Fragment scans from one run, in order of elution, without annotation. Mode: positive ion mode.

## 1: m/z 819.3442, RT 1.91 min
```text
[144.0658]=5
[160.0424]=37
[163.1075]=84
[176.0704]=47
[193.0963]=19
[289.1401]=23
[335.1072]=19
[819.3425]=100
```

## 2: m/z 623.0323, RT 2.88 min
```text
[125.9911]=7
[269.9373]=8
[289.9440]=11
[290.9281]=8
[311.9488]=6
[331.9539]=19
[351.9614]=14
[353.9572]=8
[373.9643]=7
[393.9711]=37
[413.9771]=23
[415.9727]=20
[455.9883]=28
[475.9940]=36
[477.9899]=48
[540.0076]=100
[558.0176]=38
[623.0330]=38
```

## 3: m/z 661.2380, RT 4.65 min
```text
[128.0525]=11
[174.0583]=44
[177.1029]=7
[309.1272]=100
[353.1175]=15
```

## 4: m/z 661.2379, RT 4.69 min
```text
[128.0527]=10
[136.0750]=5
[160.0422]=8
[174.0581]=42
[177.1023]=8
[263.1212]=8
[309.1270]=100
[353.1167]=12
```

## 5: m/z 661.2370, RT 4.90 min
```text
[128.0530]=10
[136.0755]=4
[160.0428]=8
[174.0584]=40
[177.1019]=6
[263.1218]=8
[309.1270]=100
[353.1170]=15
```

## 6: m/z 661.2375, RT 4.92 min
```text
[128.0524]=12
[136.0752]=5
[160.0424]=9
[174.0584]=43
[177.1020]=8
[263.1212]=7
[309.1270]=100
[353.1168]=19
```

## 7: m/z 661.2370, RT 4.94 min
```text
[128.0528]=11
[136.0756]=5
[160.0427]=9
[174.0586]=38
[177.1023]=8
[263.1223]=8
[309.1274]=100
[353.1176]=19
```

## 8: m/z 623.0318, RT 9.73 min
```text
[282.2794]=100
[393.9676]=15
[540.0054]=31
```

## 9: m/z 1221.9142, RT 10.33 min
```text
[102.0541]=25
[183.0762]=19
[216.0983]=40
[259.0925]=40
[288.1552]=57
[312.1190]=78
[315.1656]=23
[329.1812]=31
[441.1622]=100
```

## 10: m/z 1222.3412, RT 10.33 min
```text
[259.0917]=3
[441.1621]=10
[755.3163]=5
[1219.7595]=5
[1222.3398]=100
```

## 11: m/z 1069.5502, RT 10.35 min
```text
[102.0543]=4
[173.1278]=4
[201.1238]=5
[259.0916]=7
[312.1195]=11
[385.2310]=4
[441.1617]=14
[528.1926]=5
[1053.5452]=4
[1069.5491]=100
```

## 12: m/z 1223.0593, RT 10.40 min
```text
[441.1620]=100
[755.3216]=41
[1219.9084]=47
```

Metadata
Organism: Mus musculus
Mass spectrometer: impact II
Preparation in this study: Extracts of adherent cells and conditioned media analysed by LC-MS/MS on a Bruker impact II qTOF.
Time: 24 h post exposure
Treatment: exposed to B. thailandensis
Strain: RAW264.7
Dose: MOI 20
Material: cells
Study: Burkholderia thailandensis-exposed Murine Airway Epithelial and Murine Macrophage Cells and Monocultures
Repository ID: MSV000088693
